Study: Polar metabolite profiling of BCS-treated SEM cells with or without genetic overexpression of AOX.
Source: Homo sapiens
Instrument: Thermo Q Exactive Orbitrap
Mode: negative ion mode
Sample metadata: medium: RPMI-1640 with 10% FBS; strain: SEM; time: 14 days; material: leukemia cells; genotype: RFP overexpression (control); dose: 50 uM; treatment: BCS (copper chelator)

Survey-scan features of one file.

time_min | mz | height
7.75 | 189.052 | 6.4e4
7.77 | 381.031 | 2.8e5
7.77 | 408.047 | 2.3e5
7.77 | 505.064 | 1.3e5
7.77 | 407.063 | 8.5e4
7.77 | 93.001 | 8.3e4
7.77 | 200.986 | 8.0e4
7.77 | 172.142 | 7.8e4
7.77 | 277.943 | 5.8e4
7.79 | 390.982 | 9.7e4
7.79 | 366.995 | 7.8e4
7.79 | 399.041 | 5.6e4
7.80 | 259.046 | 1.8e5
7.80 | 169.087 | 1.2e5
7.80 | 197.979 | 1.0e5
7.80 | 113.061 | 8.8e4
7.80 | 271.949 | 7.7e4
7.80 | 124.988 | 7.5e4
7.80 | 117.056 | 6.8e4
7.80 | 379.015 | 6.7e4
7.80 | 336.327 | 5.8e4
7.82 | 274.000 | 9.1e4
7.82 | 386.034 | 7.5e4
7.82 | 790.941 | 9.5e5
7.82 | 229.986 | 3.1e5
7.82 | 74.991 | 2.0e5
7.82 | 427.054 | 1.9e5
7.82 | 426.937 | 1.8e5
7.82 | 201.040 | 1.7e5
7.82 | 586.993 | 1.7e5
7.82 | 350.975 | 1.6e5
7.82 | 625.951 | 1.5e5
7.82 | 371.066 | 1.4e5
7.82 | 92.022 | 1.2e5
7.82 | 135.971 | 1.1e5
7.82 | 276.987 | 8.5e4
7.82 | 275.979 | 6.6e4
7.82 | 273.976 | 6.1e4
7.82 | 125.061 | 6.0e4
7.82 | 183.012 | 5.8e4
7.84 | 379.069 | 1.6e5
7.85 | 272.944 | 8.7e5
7.85 | 270.946 | 8.0e5
7.85 | 365.993 | 6.4e5
7.85 | 88.004 | 4.2e5
7.85 | 382.063 | 2.8e5
7.85 | 403.061 | 2.0e5
7.85 | 179.056 | 1.2e5
7.85 | 197.978 | 1.1e5
7.85 | 80.917 | 1.1e5
7.85 | 183.103 | 1.0e5
7.85 | 419.068 | 9.5e4
7.85 | 144.030 | 9.4e4
7.85 | 341.975 | 9.2e4
7.85 | 185.987 | 9.1e4
7.85 | 78.919 | 8.9e4
7.85 | 578.931 | 8.1e4
7.85 | 155.071 | 8.0e4
7.85 | 111.045 | 6.7e4
7.85 | 342.045 | 6.4e4
7.88 | 281.249 | 9.4e5
7.88 | 279.233 | 3.7e5
7.88 | 95.980 | 1.4e5
7.88 | 112.999 | 6.1e4
7.88 | 171.041 | 6.1e4
7.88 | 118.030 | 5.9e4
7.90 | 253.093 | 6.7e4
7.90 | 185.112 | 1.3e5
7.90 | 205.160 | 1.2e5
7.90 | 404.044 | 8.7e4
7.90 | 141.092 | 8.1e4
7.90 | 151.997 | 8.0e4
7.90 | 123.902 | 7.8e4
7.90 | 84.009 | 7.1e4
7.90 | 299.044 | 6.4e4
7.90 | 167.038 | 6.1e4
7.90 | 223.134 | 6.0e4
7.93 | 163.061 | 1.2e5
7.93 | 261.149 | 1.1e5
7.93 | 295.885 | 1.0e5
7.93 | 234.158 | 7.4e4
7.93 | 466.988 | 5.9e4
7.93 | 100.986 | 5.6e4
7.95 | 327.047 | 1.5e5
7.95 | 362.040 | 7.4e5
7.95 | 380.052 | 4.2e5
7.95 | 362.054 | 3.0e5
7.95 | 93.034 | 2.1e5
7.95 | 477.069 | 1.7e5
7.95 | 351.074 | 1.6e5
7.95 | 247.994 | 1.4e5
7.95 | 96.977 | 1.2e5
7.95 | 377.053 | 1.0e5
7.95 | 379.033 | 9.0e4
7.95 | 433.080 | 8.1e4
7.95 | 153.067 | 8.1e4
7.95 | 297.883 | 6.9e4
7.95 | 99.045 | 6.7e4
7.97 | 380.065 | 4.3e5
7.97 | 378.049 | 3.2e5
7.97 | 287.052 | 2.7e5
7.98 | 112.988 | 5.9e5
7.98 | 149.009 | 8.9e4
7.98 | 262.018 | 8.6e4
7.98 | 199.134 | 6.8e4
8.00 | 335.001 | 8.0e4
8.00 | 353.009 | 3.9e5
8.00 | 111.020 | 1.2e5
8.00 | 197.997 | 8.0e4
8.00 | 133.087 | 6.1e4
8.03 | 349.014 | 4.8e5
8.03 | 305.024 | 2.0e5
8.03 | 258.023 | 1.1e5
8.03 | 345.027 | 1.1e5
8.03 | 241.145 | 7.9e4
8.03 | 231.051 | 6.9e4
8.03 | 365.043 | 6.7e4
8.03 | 102.056 | 6.1e4
8.05 | 395.044 | 9.6e4
8.05 | 71.014 | 4.0e5
8.05 | 160.991 | 3.6e5
8.05 | 315.033 | 1.6e5
8.05 | 189.021 | 1.3e5
8.05 | 421.043 | 7.2e4
8.05 | 92.928 | 6.3e4
8.05 | 117.056 | 5.9e4
8.05 | 354.012 | 5.9e4
8.07 | 373.062 | 2.5e5
8.07 | 446.990 | 1.5e5
8.08 | 349.039 | 7.0e5
8.08 | 369.013 | 4.0e5
8.08 | 195.051 | 3.9e5
8.08 | 197.808 | 3.6e5
8.08 | 291.053 | 2.7e5
8.08 | 266.998 | 2.1e5
8.08 | 367.069 | 2.1e5
8.08 | 167.021 | 2.0e5
8.08 | 220.983 | 1.9e5
8.08 | 377.034 | 1.7e5
8.08 | 201.052 | 1.5e5
8.08 | 163.016 | 1.4e5
8.08 | 397.008 | 7.7e4
8.08 | 431.031 | 6.8e4
8.08 | 290.056 | 6.4e4
8.08 | 366.073 | 5.9e4
8.08 | 561.989 | 5.7e4
8.10 | 364.991 | 5.9e5
8.10 | 257.981 | 5.8e5
8.10 | 211.001 | 4.4e5
8.10 | 163.018 | 4.1e5
8.10 | 163.032 | 3.9e5
8.10 | 163.030 | 3.2e5
8.10 | 199.805 | 1.9e5
8.10 | 173.082 | 1.9e5
8.10 | 200.020 | 1.0e5
8.10 | 394.009 | 9.1e4
8.10 | 354.068 | 8.3e4
8.10 | 374.113 | 7.8e4
8.10 | 351.055 | 7.7e4
8.10 | 447.992 | 6.2e4
8.12 | 365.013 | 1.1e5
8.13 | 87.009 | 9.2e5
8.13 | 195.811 | 2.4e5
8.13 | 353.036 | 1.9e5
8.15 | 380.986 | 3.0e5
8.15 | 329.073 | 2.6e5
8.15 | 274.054 | 5.7e4
8.15 | 308.067 | 1.2e6
8.15 | 336.062 | 1.0e6
8.15 | 339.075 | 6.1e5
8.15 | 104.007 | 5.6e5
8.15 | 341.018 | 3.3e5
8.15 | 134.987 | 2.2e5
8.15 | 162.970 | 2.0e5
8.15 | 271.067 | 1.7e5
8.15 | 383.064 | 1.7e5
8.15 | 105.008 | 1.3e5
8.15 | 418.996 | 1.2e5
8.15 | 338.078 | 1.2e5
8.15 | 293.069 | 7.1e4
8.15 | 192.988 | 6.6e4
8.15 | 291.009 | 5.5e4
8.17 | 376.050 | 2.1e5
8.18 | 71.014 | 5.7e5
8.18 | 299.062 | 2.8e5
8.18 | 124.988 | 2.6e5
8.18 | 431.057 | 9.4e4
8.18 | 248.054 | 7.1e4
8.18 | 325.058 | 6.9e4
8.18 | 163.041 | 6.7e4
8.18 | 407.004 | 6.6e4
8.20 | 177.040 | 5.4e5
8.20 | 263.058 | 5.1e5
8.20 | 357.068 | 3.0e5
8.20 | 350.054 | 3.0e5
8.20 | 185.969 | 2.0e5
8.20 | 178.992 | 1.3e5
8.20 | 161.026 | 1.3e5
8.20 | 181.072 | 1.2e5
8.20 | 321.064 | 1.2e5
8.20 | 162.839 | 1.2e5
8.20 | 311.068 | 1.1e5
8.20 | 326.073 | 1.1e5
8.20 | 449.074 | 9.6e4
8.20 | 189.040 | 9.2e4
8.20 | 247.047 | 9.0e4
8.20 | 664.986 | 8.3e4
8.20 | 133.014 | 8.2e4
8.20 | 563.042 | 8.2e4
8.20 | 98.025 | 8.2e4
8.20 | 437.071 | 7.7e4
8.20 | 476.027 | 7.5e4
8.20 | 389.066 | 6.8e4
8.20 | 233.030 | 6.3e4
8.20 | 369.067 | 6.2e4
8.20 | 315.057 | 5.8e4
8.22 | 426.937 | 1.2e6
8.22 | 586.993 | 1.1e6
8.22 | 362.993 | 1.0e6
8.22 | 350.976 | 8.3e5
8.22 | 275.013 | 7.2e5
8.22 | 228.009 | 6.0e5
8.22 | 641.018 | 4.2e5
8.22 | 330.046 | 2.3e5
8.22 | 331.048 | 9.4e4
8.23 | 353.053 | 9.8e5
8.23 | 213.982 | 6.5e5
8.23 | 352.057 | 3.6e5
8.23 | 241.012 | 2.8e5
8.23 | 317.032 | 2.6e5
8.23 | 313.023 | 2.3e5
8.23 | 239.003 | 2.2e5
8.23 | 352.070 | 2.1e5
8.23 | 112.012 | 1.8e5
8.23 | 349.058 | 1.6e5
8.23 | 808.122 | 1.6e5
8.23 | 229.959 | 1.5e5
8.23 | 364.057 | 1.5e5
8.23 | 183.006 | 1.4e5
8.23 | 123.009 | 1.4e5
8.23 | 393.048 | 1.4e5
8.23 | 512.040 | 1.3e5
8.23 | 403.555 | 1.2e5
8.23 | 160.842 | 1.1e5
8.23 | 320.063 | 1.1e5
8.23 | 325.095 | 1.0e5
8.23 | 202.036 | 1.0e5
8.23 | 90.028 | 8.9e4
8.23 | 589.031 | 8.7e4
8.23 | 364.069 | 7.1e4
8.23 | 491.094 | 6.3e4
8.23 | 249.042 | 6.1e4
8.23 | 638.998 | 6.0e4
8.25 | 309.046 | 1.0e6
8.25 | 567.049 | 2.1e5
8.25 | 273.073 | 1.6e5
8.25 | 362.056 | 1.4e5
8.25 | 290.069 | 6.7e4
8.25 | 281.051 | 7.5e5
8.25 | 118.051 | 5.6e5
8.25 | 124.988 | 3.0e5
8.25 | 94.925 | 2.0e5
8.25 | 246.057 | 1.8e5
8.25 | 333.062 | 1.8e5
8.25 | 319.994 | 1.8e5
8.25 | 86.025 | 1.7e5
8.25 | 152.996 | 1.7e5
8.25 | 217.048 | 1.4e5
8.25 | 72.993 | 1.3e5
8.25 | 458.068 | 1.1e5
8.25 | 277.056 | 1.1e5
8.25 | 319.048 | 9.0e4
8.25 | 322.046 | 7.6e4
8.25 | 551.981 | 5.9e4
8.25 | 419.034 | 5.6e4
8.27 | 318.064 | 2.4e5
8.27 | 342.980 | 1.5e5
8.28 | 334.059 | 7.1e5
8.28 | 289.037 | 6.2e5
8.28 | 244.023 | 3.5e5
8.28 | 323.043 | 3.2e5
8.28 | 179.056 | 2.6e5
8.28 | 92.928 | 2.5e5
8.28 | 351.038 | 2.4e5
8.28 | 227.015 | 1.9e5
8.28 | 513.024 | 1.7e5
8.28 | 643.005 | 1.3e5
8.28 | 246.021 | 1.1e5
8.28 | 243.009 | 9.1e4
8.28 | 343.052 | 8.6e4
8.28 | 230.067 | 7.7e4
8.28 | 310.998 | 7.6e4
8.28 | 322.979 | 6.1e4
8.30 | 319.031 | 3.8e5
8.30 | 361.057 | 1.0e5
8.30 | 381.080 | 1.0e5
8.30 | 216.993 | 8.1e5
8.30 | 130.023 | 7.2e5
8.30 | 196.986 | 4.7e5
8.30 | 389.052 | 3.6e5
8.30 | 362.054 | 3.5e5
8.30 | 114.019 | 2.7e5
8.30 | 222.991 | 2.2e5
8.30 | 198.983 | 2.1e5
8.30 | 288.041 | 1.9e5
8.30 | 305.015 | 1.7e5
8.30 | 132.868 | 1.4e5
8.30 | 214.012 | 1.3e5
8.30 | 361.022 | 1.3e5
8.30 | 178.975 | 1.1e5
8.30 | 275.041 | 1.0e5
8.30 | 534.022 | 9.9e4
8.30 | 86.001 | 9.7e4
8.30 | 148.994 | 9.7e4
8.30 | 373.022 | 8.8e4
8.30 | 616.088 | 8.6e4
8.30 | 294.010 | 8.2e4
8.30 | 299.022 | 7.4e4
8.30 | 382.965 | 7.2e4
8.30 | 449.038 | 6.0e4
8.30 | 274.057 | 5.7e4
8.30 | 367.015 | 5.7e4
8.33 | 144.006 | 1.0e6
8.33 | 390.036 | 9.1e5
8.33 | 345.027 | 8.1e5
8.33 | 336.058 | 3.4e5
8.33 | 158.993 | 3.2e5
8.33 | 371.047 | 2.3e5
8.33 | 344.030 | 1.9e5
8.33 | 172.025 | 1.4e5
8.33 | 344.043 | 1.1e5
8.33 | 346.059 | 1.0e5
8.33 | 438.967 | 9.0e4
8.33 | 360.038 | 8.8e4
8.33 | 385.051 | 8.2e4
8.33 | 398.057 | 7.7e4
8.33 | 333.027 | 6.3e4
8.33 | 255.062 | 6.0e4
8.33 | 421.043 | 5.6e4
8.35 | 379.033 | 7.1e5
8.35 | 374.054 | 4.3e5
8.35 | 390.048 | 1.1e6
8.35 | 145.062 | 6.1e5
8.35 | 100.040 | 2.1e5
8.35 | 378.036 | 1.9e5
8.35 | 342.045 | 1.2e5
8.35 | 357.032 | 8.3e4
8.35 | 249.991 | 8.2e4
8.35 | 293.051 | 7.5e4
8.35 | 358.016 | 6.9e4
8.35 | 422.054 | 6.3e4
8.35 | 382.034 | 6.1e4
8.35 | 244.985 | 5.9e4
8.37 | 257.981 | 1.2e6
8.37 | 364.991 | 9.7e5
8.37 | 358.039 | 1.3e5
8.37 | 260.992 | 1.3e5
8.37 | 586.992 | 1.0e5
8.37 | 350.976 | 7.1e4
8.37 | 276.987 | 6.9e4
8.38 | 160.025 | 8.7e5
8.38 | 407.063 | 1.9e5
8.38 | 366.068 | 1.7e5
8.38 | 247.994 | 1.6e5
8.38 | 226.018 | 1.4e5
8.38 | 216.032 | 1.1e5
8.38 | 294.993 | 8.6e4
8.38 | 407.027 | 8.1e4
8.38 | 423.005 | 7.0e4
8.38 | 112.004 | 6.3e4
8.40 | 404.044 | 1.3e5
8.40 | 409.043 | 9.8e5
8.40 | 408.060 | 6.6e5
8.40 | 403.061 | 3.2e5
8.40 | 408.046 | 2.8e5
8.40 | 397.043 | 1.4e5
8.40 | 116.035 | 1.4e5
8.40 | 375.998 | 1.3e5
8.40 | 137.024 | 1.1e5
8.40 | 389.064 | 9.1e4
8.40 | 242.176 | 8.4e4
8.40 | 112.999 | 8.0e4
8.40 | 441.015 | 7.2e4
8.40 | 383.065 | 7.1e4
8.40 | 230.986 | 5.8e4
8.42 | 406.043 | 2.8e5
8.42 | 427.053 | 1.6e5
8.42 | 426.070 | 1.1e5
8.43 | 392.064 | 1.4e5
8.43 | 405.047 | 9.4e4
8.43 | 347.074 | 8.0e4
8.43 | 269.248 | 7.2e4
8.43 | 379.015 | 6.8e4
8.43 | 305.070 | 6.5e4
8.43 | 111.045 | 6.4e4
8.45 | 664.119 | 1.8e5
8.45 | 578.949 | 7.9e4
8.45 | 382.063 | 3.2e5
8.45 | 134.046 | 1.4e5
8.45 | 244.046 | 1.0e5
